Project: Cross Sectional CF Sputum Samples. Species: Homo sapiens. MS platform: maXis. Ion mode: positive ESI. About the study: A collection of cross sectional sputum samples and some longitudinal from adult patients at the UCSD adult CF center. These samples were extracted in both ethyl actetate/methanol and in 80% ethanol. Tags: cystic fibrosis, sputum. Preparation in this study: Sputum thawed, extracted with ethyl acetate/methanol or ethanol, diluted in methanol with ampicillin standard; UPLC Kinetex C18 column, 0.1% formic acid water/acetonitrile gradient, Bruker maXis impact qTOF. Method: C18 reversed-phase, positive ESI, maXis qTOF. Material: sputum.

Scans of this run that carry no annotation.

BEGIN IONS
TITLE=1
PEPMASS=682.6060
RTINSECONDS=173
127.0844 31
155.0829 52
157.0955 100
185.0894 45
244.1256 64
282.1451 27
348.1686 53
623.3543 39
679.3066 66
680.3037 48
END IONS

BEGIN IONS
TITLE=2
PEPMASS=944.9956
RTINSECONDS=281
168.0302 76
169.0496 52
204.0864 63
229.1527 68
233.0995 88
266.1602 56
700.9686 72
830.9840 53
917.6034 61
944.9937 100
END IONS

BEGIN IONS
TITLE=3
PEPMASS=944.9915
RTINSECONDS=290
212.0492 45
249.1271 51
265.1691 48
352.1512 46
416.2669 50
532.7328 57
682.2645 52
727.8913 44
941.5892 48
944.9892 100
END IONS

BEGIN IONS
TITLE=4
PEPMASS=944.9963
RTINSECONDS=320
83.0200 51
167.0347 47
314.1765 42
343.1001 40
442.7078 41
468.2195 42
496.2510 41
734.0336 43
789.8514 38
944.9932 100
END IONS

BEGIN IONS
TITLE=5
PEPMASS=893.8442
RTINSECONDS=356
229.1518 100
230.1618 23
277.1553 14
357.1718 17
413.2299 14
541.2910 17
579.3965 14
641.3694 20
754.0086 14
765.8232 18
END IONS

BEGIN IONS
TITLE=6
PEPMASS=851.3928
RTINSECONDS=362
86.0963 13
129.0636 13
136.0991 12
249.1551 17
318.1813 13
348.9351 12
427.1946 13
437.1901 100
438.1984 65
575.8184 12
END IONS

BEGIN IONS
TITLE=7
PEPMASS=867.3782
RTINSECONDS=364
84.0811 11
176.0685 11
242.1494 13
249.1551 12
344.1761 11
432.2344 12
437.1905 13
453.1665 100
454.1662 32
455.1669 17
END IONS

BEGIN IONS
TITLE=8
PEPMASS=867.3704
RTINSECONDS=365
120.0837 7
136.0735 21
201.1156 9
315.9409 8
453.1693 100
453.2390 8
454.1670 31
455.1675 28
509.3112 8
578.3449 8
END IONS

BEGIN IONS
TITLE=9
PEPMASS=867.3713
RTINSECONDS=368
136.0782 3
138.0564 4
185.0536 4
255.1558 4
437.1929 6
453.1648 100
454.1701 28
455.1651 18
456.1755 5
457.1705 4
END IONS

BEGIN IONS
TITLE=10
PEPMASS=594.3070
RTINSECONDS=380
142.9376 16
144.9297 7
277.1089 6
290.1412 9
311.1249 100
312.1286 21
329.1358 22
337.1033 8
337.2738 22
356.8403 6
END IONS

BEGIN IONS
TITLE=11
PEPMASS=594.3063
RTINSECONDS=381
122.9564 7
142.9346 12
193.0506 8
311.1257 100
311.1748 7
312.1264 24
313.1192 13
329.1334 10
337.2751 30
352.1443 7
END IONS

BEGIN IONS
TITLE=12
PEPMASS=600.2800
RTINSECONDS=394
102.0553 16
104.1082 40
109.1070 14
143.1143 13
146.9815 24
337.2738 29
339.2887 25
483.2429 100
484.2490 15
542.3210 45
END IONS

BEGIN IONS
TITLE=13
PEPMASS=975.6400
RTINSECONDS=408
104.1069 34
184.0978 24
341.3427 16
454.2979 18
496.3367 100
497.3520 27
502.3057 16
518.3214 19
544.3347 40
604.3071 23
END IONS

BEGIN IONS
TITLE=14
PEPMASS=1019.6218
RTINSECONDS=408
104.1057 20
184.0756 22
339.2963 22
486.2544 25
496.3391 100
496.4198 18
497.3398 56
522.3564 22
544.3417 43
1017.6779 31
END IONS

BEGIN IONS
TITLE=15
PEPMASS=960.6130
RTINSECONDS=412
184.0742 14
339.2885 31
340.2895 8
419.2611 7
462.2964 21
480.3089 100
481.3111 21
522.3528 25
523.3549 6
524.2705 13
END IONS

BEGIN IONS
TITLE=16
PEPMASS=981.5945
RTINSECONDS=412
184.0708 6
449.2613 7
459.2477 6
502.2892 100
503.2899 34
504.2896 9
544.3416 20
545.3423 12
546.2841 11
922.0158 6
END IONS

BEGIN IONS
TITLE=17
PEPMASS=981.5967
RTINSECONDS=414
120.0902 17
307.2143 15
502.2912 52
503.3026 23
504.2899 16
504.3467 30
522.3500 32
544.3375 100
545.3388 43
546.2694 27
END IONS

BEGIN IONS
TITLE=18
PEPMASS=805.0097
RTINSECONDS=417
97.1073 10
104.1054 8
412.1320 9
518.3232 9
541.3286 13
544.3354 100
545.3401 35
619.5211 10
629.3915 9
746.4954 10
END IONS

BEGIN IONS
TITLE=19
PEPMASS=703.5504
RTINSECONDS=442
184.0714 100
185.0732 11
263.1335 10
301.1368 12
311.0167 12
319.1538 11
337.2706 12
339.2890 31
341.2860 10
526.3146 13
END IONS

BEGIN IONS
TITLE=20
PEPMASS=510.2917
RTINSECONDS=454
124.9361 17
167.9798 35
180.9607 12
295.0448 14
381.9930 12
396.3216 13
449.2377 100
450.2302 24
467.2471 14
510.2907 18
END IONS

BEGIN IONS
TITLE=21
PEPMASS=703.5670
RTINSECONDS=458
113.0596 9
125.0372 11
146.9832 11
181.9568 9
184.0733 100
184.1032 15
339.2851 30
386.3488 8
561.5292 9
563.5373 10
END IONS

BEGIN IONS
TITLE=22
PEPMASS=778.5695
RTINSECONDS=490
126.1222 9
135.0029 9
184.0726 100
185.0756 12
339.2918 15
392.2955 9
577.5126 11
592.3454 10
599.4958 16
639.5797 13
END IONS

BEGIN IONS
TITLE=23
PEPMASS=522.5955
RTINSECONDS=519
135.0017 13
139.0463 10
176.0607 9
184.0735 9
200.9831 9
216.1883 11
233.0391 11
285.9278 10
341.3060 11
522.5966 100
END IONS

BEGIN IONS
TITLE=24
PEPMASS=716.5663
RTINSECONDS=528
126.8533 9
146.9834 7
184.0741 100
184.1033 9
185.0711 18
245.2237 7
266.0957 7
337.2728 7
356.0641 7
575.5031 7
END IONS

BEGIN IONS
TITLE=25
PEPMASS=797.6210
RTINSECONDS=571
88.0459 5
158.9897 5
184.0734 100
185.0744 15
195.0017 12
459.2542 6
606.5576 7
735.5240 5
749.4915 6
795.6241 8
END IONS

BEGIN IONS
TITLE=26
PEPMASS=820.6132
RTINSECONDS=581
184.0745 100
185.0783 16
206.1336 16
339.2889 18
341.2985 16
342.8721 16
513.1678 17
649.0526 17
761.5669 20
818.6246 18
END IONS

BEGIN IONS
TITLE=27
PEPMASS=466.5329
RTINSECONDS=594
135.0044 18
152.0094 12
176.0711 14
188.1029 12
209.0951 11
227.1170 13
353.6520 17
363.1695 13
376.1756 13
466.5323 100
END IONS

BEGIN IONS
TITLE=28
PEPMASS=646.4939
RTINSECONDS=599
95.0865 24
110.0740 28
184.8885 23
200.9464 24
245.1363 25
254.1344 25
257.9482 28
274.9690 24
315.3721 22
646.4896 100
END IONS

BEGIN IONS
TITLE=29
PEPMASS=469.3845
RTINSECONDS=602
97.0681 7
147.0122 6
182.9505 6
184.8897 6
214.2635 6
230.0053 6
324.1165 7
371.8202 6
466.5367 23
469.3850 100
END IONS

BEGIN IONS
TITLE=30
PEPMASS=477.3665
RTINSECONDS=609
85.0757 32
102.0904 39
134.0222 36
144.1460 32
168.0380 36
187.1146 32
228.2689 41
229.2370 39
256.2608 100
474.3996 32
END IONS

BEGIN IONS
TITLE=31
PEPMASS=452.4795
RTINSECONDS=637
158.0155 10
158.9665 9
176.0631 9
212.2336 10
239.1501 9
247.0971 11
316.1907 9
329.1018 11
405.1185 9
452.4810 100
END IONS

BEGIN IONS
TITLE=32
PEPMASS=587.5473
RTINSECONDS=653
104.0053 8
130.0591 9
142.0485 10
175.0412 9
226.9462 11
297.8923 9
329.1530 8
412.2325 8
425.0156 10
587.5472 100
END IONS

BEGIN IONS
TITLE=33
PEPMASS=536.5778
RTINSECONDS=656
134.0181 11
160.0294 14
262.7797 11
281.2934 12
282.2793 77
283.2818 16
284.3008 13
299.3065 14
492.5460 23
536.5764 100
END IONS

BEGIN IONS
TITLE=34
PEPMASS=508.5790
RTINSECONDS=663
126.0997 20
162.9972 17
168.0069 17
176.0631 24
258.9099 17
319.3097 17
342.3601 18
443.2910 16
506.9625 16
508.5824 100
END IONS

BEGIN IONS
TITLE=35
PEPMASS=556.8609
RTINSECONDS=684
107.9694 45
120.9938 50
180.0688 50
206.8963 48
216.9215 72
226.9437 100
237.0039 48
248.9953 45
361.8263 49
414.2576 47
END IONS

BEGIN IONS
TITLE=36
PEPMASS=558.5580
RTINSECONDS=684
90.9760 44
134.9988 53
162.0532 31
167.0938 34
216.9220 55
226.9549 46
234.0113 34
294.0830 31
337.1088 38
558.5568 100
END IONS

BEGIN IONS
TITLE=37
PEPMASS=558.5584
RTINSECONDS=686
184.8960 80
210.0480 75
226.9507 100
233.0256 98
255.2357 66
352.8047 71
357.1267 71
362.1632 72
373.9203 74
443.9643 79
END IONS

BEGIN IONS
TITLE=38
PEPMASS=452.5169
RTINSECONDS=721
97.0641 15
104.0053 17
111.0626 15
147.0024 18
168.0430 16
201.0759 19
237.0769 16
255.0635 15
256.2936 14
452.5157 100
END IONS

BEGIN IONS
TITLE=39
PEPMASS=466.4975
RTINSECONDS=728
88.0785 13
134.0155 10
135.0053 12
184.8917 10
256.2592 14
270.2941 11
352.0059 11
425.1311 11
436.4857 12
466.4933 100
END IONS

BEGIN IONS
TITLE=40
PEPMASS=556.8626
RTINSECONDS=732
176.0689 53
190.0633 47
216.9225 100
218.9256 54
226.9519 73
260.9522 49
283.3180 58
352.8944 56
508.5429 81
554.6055 77
END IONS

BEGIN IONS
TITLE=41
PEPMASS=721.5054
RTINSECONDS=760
184.0714 22
223.9554 12
226.9565 19
260.9526 16
340.2852 17
599.1324 12
607.3866 20
663.4542 17
664.4440 27
685.4332 100
END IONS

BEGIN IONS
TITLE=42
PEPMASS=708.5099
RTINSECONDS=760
439.2044 9
495.2620 57
496.2695 18
551.3266 100
552.3321 41
607.3908 97
608.3915 47
609.3932 15
663.4514 94
664.4536 43
END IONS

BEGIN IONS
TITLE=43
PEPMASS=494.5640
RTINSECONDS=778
90.9789 6
104.0074 3
158.1734 2
174.0145 4
216.9212 2
242.2806 3
270.2762 3
270.3159 3
284.2829 2
494.5637 100
END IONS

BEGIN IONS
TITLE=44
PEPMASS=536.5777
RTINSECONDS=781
228.9584 13
229.9551 15
241.0402 13
243.1807 14
248.1596 12
282.2809 50
284.3021 24
298.9724 13
305.9594 12
536.5780 100
END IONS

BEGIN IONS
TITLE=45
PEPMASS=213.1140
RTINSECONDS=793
119.0426 13
121.0748 13
131.0585 26
145.0804 22
146.0816 33
160.0899 15
171.0777 18
173.0950 31
188.1849 15
213.1134 100
END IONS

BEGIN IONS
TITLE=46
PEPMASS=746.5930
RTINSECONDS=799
83.0877 8
126.0061 7
184.0731 100
339.2928 8
384.9086 7
439.2390 6
483.3216 7
605.5446 12
606.5507 10
746.5854 7
END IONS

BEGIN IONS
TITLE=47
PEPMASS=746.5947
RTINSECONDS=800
184.0732 100
320.2665 9
385.2738 9
415.8732 9
454.7256 10
603.5214 10
604.5485 10
605.5477 15
606.5511 16
676.6314 8
END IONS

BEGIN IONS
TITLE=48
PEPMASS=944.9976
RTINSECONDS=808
83.0201 25
90.9779 27
127.0884 32
251.0415 25
260.0791 31
275.1867 25
299.9961 28
655.0831 24
694.5315 27
944.9935 100
END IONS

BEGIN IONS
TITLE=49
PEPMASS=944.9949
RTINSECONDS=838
107.9652 41
632.1172 31
666.3035 31
710.6281 33
719.9214 37
761.1824 39
834.4835 38
837.3112 31
863.8462 51
944.9878 100
END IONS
